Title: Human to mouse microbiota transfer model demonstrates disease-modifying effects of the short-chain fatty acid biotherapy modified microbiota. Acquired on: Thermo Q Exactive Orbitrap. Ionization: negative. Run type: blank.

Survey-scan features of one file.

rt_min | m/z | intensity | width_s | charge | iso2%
0.04 | 175.0623 | 7.6e4 | 4 | - | -
0.25 | 132.0566 | 9.4e4 | 6 | - | -
0.33 | 840.6968 | 3.6e4 | 72 | - | -
0.35 | 107.0442 | 5.0e4 | 8 | - | -
0.80 | 178.8151 | 3.3e4 | 53 | - | -
0.87 | 107.0362 | 1.6e5 | 4 | - | -
0.87 | 121.0518 | 5.0e4 | 10 | - | -
1.04 | 120.0566 | 7.7e4 | 5 | - | -
1.09 | 288.8855 | 3.6e4 | 31 | - | -
1.20 | 114.0195 | 3.3e4 | 16 | - | -
1.28 | 132.0566 | 1.3e5 | 6 | - | -
1.28 | 145.0516 | 1.2e5 | 5 | - | -
1.28 | 136.0516 | 8.1e4 | 11 | - | -
1.28 | 121.0517 | 6.1e4 | 10 | - | -
1.28 | 133.0516 | 5.6e4 | 7 | - | -
1.49 | 408.8547 | 4.6e4 | 29 | - | -
1.53 | 90.9712 | 1.5e5 | 183 | - | -
1.53 | 258.9092 | 4.0e4 | 42 | - | -
1.57 | 327.1812 | 3.4e4 | 12 | - | -
1.64 | 375.8687 | 3.8e4 | 16 | - | -
1.67 | 120.0566 | 1.6e5 | 4 | - | -
1.67 | 123.0563 | 1.5e5 | 4 | - | -
1.67 | 111.0563 | 1.4e5 | 4 | - | -
1.67 | 148.0516 | 1.3e5 | 4 | - | -
1.67 | 121.0518 | 1.1e5 | 4 | - | -
1.67 | 133.0517 | 1.1e5 | 4 | - | -
1.67 | 186.0781 | 1.1e5 | 4 | - | -
1.67 | 150.0672 | 1.0e5 | 7 | - | -
1.67 | 138.0672 | 9.8e4 | 4 | - | -
1.67 | 130.0410 | 9.6e4 | 5 | - | -
1.67 | 122.0360 | 9.4e4 | 4 | - | -
1.67 | 110.0358 | 9.3e4 | 4 | - | -
1.67 | 124.0515 | 9.2e4 | 4 | - | -
1.67 | 105.0457 | 8.2e4 | 4 | - | -
1.67 | 147.0670 | 7.8e4 | 5 | - | -
1.67 | 134.0360 | 7.7e4 | 6 | - | -
1.67 | 177.0775 | 7.1e4 | 5 | - | -
1.67 | 97.0406 | 6.8e4 | 5 | - | -
1.67 | 162.0673 | 6.6e4 | 9 | - | -
1.67 | 175.0622 | 6.0e4 | 5 | - | -
1.67 | 95.0250 | 5.8e4 | 5 | - | -
1.67 | 149.0465 | 5.5e4 | 6 | - | -
1.67 | 172.0620 | 5.1e4 | 9 | - | -
1.67 | 173.0824 | 5.0e4 | 7 | - | -
1.67 | 198.0779 | 5.0e4 | 12 | - | -
1.67 | 189.0777 | 4.6e4 | 7 | - | -
1.67 | 146.0722 | 4.5e4 | 11 | - | -
1.67 | 190.0732 | 3.7e4 | 10 | - | -
1.67 | 144.0566 | 3.5e4 | 12 | - | -
1.70 | 288.8857 | 4.2e4 | 4 | - | -
1.75 | 397.8591 | 4.5e4 | 32 | - | -
2.25 | 145.0515 | 1.1e5 | 7 | - | -
2.25 | 150.0671 | 5.6e4 | 13 | - | -
2.25 | 148.0516 | 4.5e4 | 11 | - | -
2.43 | 107.0361 | 1.2e5 | 10 | - | -
2.97 | 87.0450 | 7.0e4 | 133 | - | -
2.99 | 130.9311 | 4.8e4 | 24 | - | -
2.99 | 375.8689 | 3.3e4 | 13 | - | -
3.01 | 132.0566 | 1.2e5 | 12 | - | -
3.01 | 91.0300 | 1.1e5 | 5 | - | -
3.01 | 136.0516 | 1.0e5 | 7 | - | -
3.01 | 92.0253 | 9.2e4 | 5 | - | -
3.01 | 120.0566 | 8.0e4 | 11 | - | -
3.01 | 148.0515 | 7.6e4 | 6 | - | -
3.01 | 133.0518 | 7.2e4 | 7 | - | -
3.01 | 97.0406 | 6.5e4 | 6 | - | -
3.01 | 105.0457 | 6.3e4 | 7 | - | -
3.01 | 134.0360 | 5.7e4 | 7 | - | -
3.01 | 122.0361 | 5.7e4 | 6 | - | -
3.01 | 121.0518 | 5.3e4 | 5 | - | -
3.01 | 134.0723 | 4.0e4 | 9 | - | -
3.01 | 95.0250 | 3.9e4 | 25 | - | -
3.02 | 186.0780 | 5.5e4 | 11 | - | -
3.02 | 175.0621 | 3.8e4 | 7 | - | -
3.02 | 162.0672 | 3.6e4 | 12 | - | -
3.04 | 666.0593 | 9.3e4 | 12 | 1 | -
3.04 | 736.1365 | 5.1e4 | 12 | 1 | -
3.10 | 130.0410 | 6.2e4 | 4 | - | -
3.12 | 441.2026 | 3.3e4 | 19 | - | -
3.13 | 489.2754 | 4.0e4 | 11 | - | -
3.17 | 473.2815 | 5.3e4 | 24 | 1 | -
3.17 | 367.3581 | 4.4e4 | 13 | - | -
3.20 | 313.0785 | 1.5e5 | 24 | 1 | 17
3.21 | 223.0282 | 1.1e5 | 17 | - | -
3.21 | 337.2054 | 3.7e4 | 14 | - | -
3.21 | 375.8684 | 3.3e4 | 8 | - | -
3.23 | 339.1996 | 1.5e5 | 24 | 1 | -
3.23 | 240.0600 | 4.1e4 | 17 | - | -
3.26 | 311.2955 | 1.1e5 | 32 | - | -
3.26 | 317.1400 | 4.4e4 | 22 | - | -
3.26 | 364.8734 | 4.0e4 | 7 | - | -
3.26 | 361.1042 | 3.7e4 | 19 | - | -
3.28 | 312.1722 | 4.7e4 | 24 | - | -
3.28 | 283.2130 | 3.9e4 | 7 | - | -
3.29 | 353.1999 | 8.7e4 | 26 | - | -
3.29 | 124.0015 | 4.3e4 | 24 | - | -
3.29 | 310.1775 | 4.0e4 | 5 | - | -
3.29 | 159.1026 | 3.5e4 | 11 | - | -
3.31 | 129.0305 | 3.2e4 | 35 | - | -
3.32 | 297.1529 | 9.3e4 | 19 | - | -
3.32 | 397.2254 | 4.4e4 | 18 | - | -
3.32 | 334.8762 | 3.3e4 | 14 | - | -
3.34 | 309.1729 | 1.4e5 | 29 | - | -
3.34 | 312.2987 | 3.3e4 | 27 | - | -
3.35 | 249.1496 | 8.8e4 | 33 | - | -
3.35 | 255.2611 | 6.9e4 | 6 | - | -
3.37 | 283.1102 | 1.3e5 | 13 | - | -
3.37 | 187.0975 | 1.0e5 | 23 | - | -
3.37 | 173.0459 | 4.5e4 | 17 | - | -
3.37 | 282.9108 | 4.2e4 | 89 | - | -
3.37 | 321.1734 | 3.2e4 | 17 | - | -
3.39 | 158.1267 | 3.8e4 | 12 | - | -
3.39 | 227.1287 | 3.7e4 | 14 | - | -
3.39 | 246.9419 | 3.6e4 | 8 | - | -
3.42 | 283.2313 | 7.7e4 | 23 | - | -
3.42 | 172.1060 | 4.5e4 | 26 | - | -
3.42 | 277.1442 | 4.5e4 | 48 | - | -
3.43 | 218.9861 | 4.0e4 | 8 | - | -
3.45 | 270.2522 | 4.5e4 | 23 | - | -
3.46 | 222.1581 | 6.6e4 | 27 | - | -
3.46 | 238.0719 | 5.2e4 | 6 | - | -
3.46 | 240.0711 | 5.1e4 | 14 | - | -
3.46 | 225.1854 | 4.4e4 | 19 | - | -
3.46 | 313.0957 | 3.7e4 | 77 | - | -
3.48 | 222.0771 | 7.5e4 | 13 | - | -
3.48 | 271.2277 | 5.2e4 | 27 | - | -
3.48 | 260.9287 | 4.7e4 | 86 | - | -
3.48 | 263.1286 | 4.2e4 | 20 | - | -
3.48 | 248.0799 | 3.6e4 | 15 | - | -
3.48 | 532.2573 | 3.5e4 | 20 | - | -
3.48 | 141.0920 | 3.3e4 | 16 | - | -
3.50 | 293.2113 | 3.7e4 | 44 | - | -
3.50 | 297.2802 | 3.5e4 | 8 | - | -
3.51 | 188.9304 | 3.6e4 | 58 | - | -
3.53 | 301.2175 | 1.6e5 | 30 | - | -
3.53 | 299.2592 | 5.3e4 | 24 | - | -
3.53 | 288.8967 | 4.8e4 | 31 | - | -
3.53 | 214.1895 | 4.6e4 | 16 | - | -
3.54 | 303.2331 | 1.2e5 | 25 | - | -
3.54 | 269.2122 | 8.3e4 | 20 | - | -
3.54 | 312.1000 | 7.2e4 | 28 | - | -
3.54 | 255.1970 | 5.2e4 | 22 | - | -
3.54 | 254.2209 | 4.3e4 | 25 | - | -
3.54 | 237.0889 | 3.5e4 | 17 | - | -
3.56 | 195.1390 | 7.3e4 | 12 | - | -
3.56 | 168.9894 | 7.0e4 | 9 | - | -
3.56 | 88.0403 | 5.6e4 | 27 | - | -
3.56 | 606.7829 | 4.3e4 | 30 | - | -
3.56 | 249.1861 | 3.8e4 | 15 | - | -
3.56 | 386.1809 | 3.6e4 | 7 | - | -
3.59 | 138.0672 | 7.2e4 | 16 | - | -
3.59 | 173.0825 | 5.0e4 | 25 | - | -
3.59 | 302.2209 | 4.9e4 | 27 | - | -
3.59 | 742.4994 | 3.9e4 | 71 | - | -
3.59 | 432.8154 | 3.3e4 | 13 | - | -
3.61 | 132.0566 | 1.6e5 | 4 | - | -
3.61 | 145.0515 | 1.4e5 | 17 | - | -
3.61 | 163.0622 | 1.3e5 | 12 | - | -
3.61 | 120.0566 | 8.3e4 | 9 | - | -
3.61 | 150.0671 | 8.3e4 | 13 | - | -
3.61 | 121.0517 | 8.2e4 | 14 | - | -
3.61 | 130.0409 | 7.0e4 | 13 | - | -
3.61 | 300.2047 | 6.6e4 | 16 | - | -
3.61 | 148.0517 | 6.0e4 | 17 | - | -
3.61 | 212.9792 | 5.3e4 | 8 | - | -
3.61 | 105.0457 | 5.2e4 | 12 | - | -
3.61 | 172.0620 | 3.7e4 | 31 | - | -
3.61 | 435.3583 | 3.6e4 | 17 | - | -
3.62 | 136.0515 | 1.4e5 | 7 | - | -
3.62 | 133.0518 | 9.8e4 | 9 | - | -
3.62 | 111.0563 | 9.3e4 | 14 | - | -
3.62 | 110.0359 | 7.7e4 | 11 | - | -
3.62 | 186.0781 | 7.3e4 | 8 | - | -
3.62 | 147.0671 | 6.2e4 | 13 | - | -
3.62 | 122.0360 | 5.8e4 | 13 | - | -
3.62 | 177.0775 | 5.7e4 | 17 | - | -
3.62 | 95.0250 | 5.2e4 | 10 | - | -
3.62 | 149.0463 | 5.0e4 | 15 | - | -
3.62 | 134.0724 | 4.9e4 | 8 | - | -
3.62 | 197.1545 | 3.7e4 | 16 | - | -
3.62 | 190.0733 | 3.6e4 | 10 | - | -
3.64 | 304.2361 | 4.7e4 | 19 | - | -
3.64 | 229.1810 | 3.6e4 | 15 | - | -
3.64 | 295.1819 | 3.6e4 | 17 | - | -
3.65 | 269.1391 | 5.4e4 | 16 | - | -
3.67 | 251.1649 | 7.9e4 | 72 | - | -
3.67 | 97.0406 | 4.4e4 | 20 | - | -
3.67 | 210.0778 | 4.3e4 | 34 | - | -
3.67 | 238.9131 | 3.6e4 | 13 | - | -
3.68 | 211.1340 | 8.2e4 | 36 | - | -
3.68 | 113.0356 | 3.5e4 | 23 | - | -
3.70 | 239.0580 | 1.4e5 | 31 | - | -
3.70 | 319.2278 | 4.9e4 | 23 | - | -
3.70 | 198.0777 | 4.4e4 | 20 | - | -
3.70 | 227.1289 | 3.8e4 | 27 | - | -
3.71 | 715.4717 | 5.6e4 | 16 | - | -
3.71 | 187.1340 | 4.2e4 | 13 | - | -
3.71 | 263.1288 | 3.7e4 | 29 | - | -
3.71 | 207.1390 | 3.5e4 | 78 | - | -
3.73 | 153.0921 | 5.4e4 | 29 | - | -
